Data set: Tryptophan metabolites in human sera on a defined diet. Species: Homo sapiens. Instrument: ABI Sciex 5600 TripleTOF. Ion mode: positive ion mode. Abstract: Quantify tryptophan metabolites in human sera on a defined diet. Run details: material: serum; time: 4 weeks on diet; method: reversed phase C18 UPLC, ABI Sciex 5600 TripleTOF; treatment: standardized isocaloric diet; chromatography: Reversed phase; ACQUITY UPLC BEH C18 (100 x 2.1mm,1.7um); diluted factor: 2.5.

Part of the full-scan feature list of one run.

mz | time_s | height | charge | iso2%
99.977 | 736 | 1.2e2 | - | -
440.319 | 738 | 5.8e2 | - | -
277.171 | 738 | 4.0e2 | - | -
115.974 | 738 | 3.8e2 | - | -
126.972 | 738 | 3.3e2 | - | -
173.095 | 738 | 3.0e2 | - | -
140.081 | 738 | 2.6e2 | - | -
263.154 | 738 | 2.5e2 | - | -
179.160 | 738 | 2.3e2 | - | -
100.964 | 738 | 2.2e2 | - | -
237.134 | 738 | 2.0e2 | - | -
233.177 | 738 | 1.9e2 | - | -
153.105 | 738 | 1.9e2 | - | -
90.514 | 738 | 1.8e2 | - | -
135.129 | 738 | 1.8e2 | - | -
164.159 | 738 | 1.8e2 | - | -
278.243 | 738 | 1.7e2 | - | -
117.969 | 738 | 1.0e2 | - | -
308.256 | 741 | 6.1e2 | - | -
375.280 | 741 | 5.8e2 | - | -
491.375 | 741 | 5.7e2 | - | -
484.351 | 741 | 5.4e2 | - | -
80.055 | 741 | 4.9e2 | - | -
283.219 | 741 | 4.3e2 | - | -
114.101 | 741 | 3.0e2 | - | -
69.049 | 741 | 2.2e2 | - | -
429.423 | 741 | 2.1e2 | - | -
311.276 | 741 | 2.0e2 | - | -
235.155 | 741 | 1.8e2 | - | -
469.389 | 741 | 1.6e2 | - | -
301.176 | 741 | 1.4e2 | - | -
255.239 | 748 | 5.5e2 | - | -
237.172 | 748 | 4.5e2 | - | -
181.176 | 748 | 2.6e2 | - | -
215.148 | 748 | 1.9e2 | - | -
393.261 | 748 | 1.8e2 | - | -
219.160 | 748 | 1.8e2 | - | -
410.305 | 748 | 1.7e2 | - | -
492.381 | 748 | 1.6e2 | - | -
341.231 | 748 | 1.5e2 | - | -
53.847 | 748 | 1.0e2 | - | -
349.233 | 750 | 6.0e2 | - | -
219.196 | 750 | 3.5e2 | - | -
225.207 | 750 | 3.3e2 | - | -
372.227 | 750 | 3.1e2 | - | -
261.168 | 750 | 3.1e2 | - | -
123.109 | 750 | 2.8e2 | - | -
373.262 | 750 | 2.7e2 | - | -
282.308 | 750 | 2.6e2 | - | -
400.317 | 750 | 2.3e2 | - | -
269.275 | 750 | 2.3e2 | - | -
179.124 | 750 | 2.2e2 | - | -
395.374 | 750 | 2.2e2 | - | -
207.194 | 750 | 2.1e2 | - | -
251.263 | 750 | 2.1e2 | - | -
188.072 | 750 | 1.7e2 | - | -
236.225 | 752 | 5.3e2 | - | -
123.127 | 752 | 3.5e2 | - | -
395.213 | 752 | 3.1e2 | - | -
267.221 | 752 | 1.9e2 | - | -
169.139 | 752 | 1.6e2 | - | -
291.227 | 752 | 1.3e2 | - | -
61.011 | 752 | 7.3e1 | - | -
328.284 | 757 | 6.1e2 | - | -
349.236 | 757 | 4.5e2 | - | -
276.261 | 757 | 3.9e2 | - | -
223.192 | 757 | 3.4e2 | - | -
237.209 | 757 | 2.7e2 | - | -
362.310 | 757 | 2.5e2 | - | -
212.187 | 757 | 1.7e2 | - | -
147.129 | 757 | 1.6e2 | - | -
151.126 | 757 | 1.4e2 | - | -
205.179 | 757 | 1.4e2 | - | -
95.093 | 757 | 1.4e2 | - | -
381.268 | 759 | 4.6e2 | - | -
209.174 | 759 | 3.1e2 | - | -
225.171 | 761 | 4.5e2 | - | -
351.268 | 761 | 3.5e2 | - | -
441.299 | 761 | 3.0e2 | - | -
337.235 | 761 | 2.9e2 | - | -
325.329 | 761 | 1.6e2 | - | -
371.146 | 761 | 1.3e2 | - | -
214.201 | 764 | 1.5e2 | - | -
179.160 | 764 | 1.4e2 | - | -
447.328 | 766 | 4.0e2 | - | -
297.237 | 766 | 2.4e2 | - | -
305.193 | 768 | 6.1e2 | - | -
397.379 | 768 | 4.5e2 | - | -
479.357 | 768 | 4.5e2 | - | -
265.206 | 768 | 4.2e2 | - | -
311.273 | 768 | 4.0e2 | - | -
333.245 | 768 | 3.7e2 | - | -
235.193 | 768 | 3.6e2 | - | -
277.207 | 768 | 3.1e2 | - | -
350.333 | 768 | 2.7e2 | - | -
326.268 | 768 | 2.7e2 | - | -
136.124 | 768 | 2.6e2 | - | -
278.246 | 768 | 2.5e2 | - | -
323.182 | 768 | 2.5e2 | - | -
249.211 | 768 | 2.5e2 | - | -
377.784 | 768 | 2.3e2 | - | -
155.120 | 768 | 2.3e2 | - | -
309.200 | 768 | 2.3e2 | - | -
247.193 | 768 | 2.2e2 | - | -
377.273 | 768 | 1.5e2 | - | -
331.302 | 768 | 1.3e2 | - | -
442.304 | 768 | 1.1e2 | - | -
437.259 | 768 | 1.1e2 | - | -
374.272 | 771 | 2.5e2 | - | -
370.800 | 771 | 2.0e2 | - | -
409.264 | 773 | 3.2e2 | - | -
263.189 | 773 | 2.6e2 | - | -
235.229 | 773 | 2.1e2 | - | -
495.315 | 775 | 6.1e2 | - | -
455.317 | 775 | 5.3e2 | - | -
439.377 | 775 | 4.4e2 | - | -
456.406 | 775 | 4.4e2 | - | -
373.297 | 775 | 3.4e2 | - | -
341.131 | 775 | 1.7e2 | - | -
391.825 | 775 | 1.5e2 | - | -
357.842 | 777 | 5.9e2 | - | -
269.203 | 777 | 5.9e2 | - | -
291.187 | 777 | 5.7e2 | - | -
385.378 | 777 | 5.7e2 | 2 | -
351.323 | 777 | 5.6e2 | 2 | -
124.097 | 777 | 5.3e2 | - | -
370.300 | 777 | 5.3e2 | - | -
329.270 | 777 | 4.5e2 | - | -
400.317 | 777 | 4.4e2 | - | -
483.409 | 777 | 3.8e2 | - | -
251.225 | 777 | 3.5e2 | - | -
418.304 | 777 | 3.4e2 | - | -
300.178 | 777 | 3.2e2 | - | -
498.401 | 777 | 3.1e2 | - | -
393.344 | 777 | 3.0e2 | - | -
293.204 | 777 | 2.9e2 | - | -
440.317 | 777 | 2.9e2 | - | -
277.170 | 777 | 2.6e2 | - | -
381.315 | 777 | 2.4e2 | - | -
109.110 | 777 | 2.0e2 | - | -
183.157 | 777 | 1.8e2 | - | -
436.393 | 777 | 1.8e2 | - | -
207.157 | 777 | 1.7e2 | - | -
203.199 | 777 | 1.6e2 | - | -
220.203 | 777 | 1.5e2 | - | -
161.147 | 777 | 1.4e2 | - | -
245.105 | 777 | 1.3e2 | - | -
186.169 | 777 | 1.2e2 | - | -
239.262 | 777 | 1.2e2 | - | -
454.335 | 780 | 5.7e2 | - | -
197.173 | 780 | 1.4e2 | - | -
317.322 | 782 | 4.9e2 | - | -
125.105 | 782 | 3.5e2 | - | -
177.144 | 782 | 2.9e2 | - | -
425.264 | 784 | 2.9e2 | - | -
172.150 | 784 | 1.9e2 | - | -
363.256 | 784 | 1.9e2 | - | -
149.075 | 787 | 6.3e2 | - | -
400.819 | 787 | 5.9e2 | - | -
309.238 | 787 | 5.6e2 | - | -
398.805 | 787 | 4.7e2 | - | -
273.198 | 787 | 4.6e2 | - | -
223.192 | 787 | 4.1e2 | - | -
398.888 | 787 | 3.9e2 | - | -
307.222 | 787 | 3.8e2 | - | -
330.243 | 787 | 3.2e2 | - | -
412.825 | 787 | 3.2e2 | - | -
293.207 | 787 | 3.0e2 | - | -
123.091 | 787 | 2.6e2 | - | -
485.368 | 787 | 2.6e2 | - | -
135.128 | 787 | 2.3e2 | - | -
263.191 | 787 | 1.9e2 | - | -
241.202 | 787 | 1.8e2 | - | -
165.106 | 787 | 1.5e2 | - | -
386.303 | 789 | 4.6e2 | - | -
371.861 | 789 | 3.7e2 | - | -
335.258 | 789 | 3.2e2 | - | -
466.865 | 789 | 2.8e2 | - | -
469.845 | 789 | 2.2e2 | - | -
262.252 | 789 | 1.9e2 | - | -
453.335 | 789 | 1.8e2 | - | -
321.278 | 789 | 1.3e2 | - | -
100.964 | 789 | 1.0e2 | - | -
359.262 | 791 | 5.4e2 | - | -
279.224 | 791 | 4.4e2 | - | -
370.293 | 791 | 4.0e2 | - | -
285.235 | 791 | 4.0e2 | - | -
334.347 | 791 | 3.4e2 | - | -
237.171 | 791 | 3.4e2 | - | -
467.363 | 791 | 3.1e2 | - | -
337.203 | 791 | 2.7e2 | - | -
395.281 | 791 | 2.4e2 | - | -
393.267 | 791 | 2.4e2 | - | -
111.125 | 791 | 2.0e2 | - | -
394.311 | 791 | 1.8e2 | - | -
407.290 | 791 | 1.2e2 | - | -
367.374 | 791 | 9.8e1 | - | -
340.324 | 794 | 4.9e2 | - | -
213.170 | 794 | 4.3e2 | - | -
163.163 | 794 | 2.8e2 | - | -
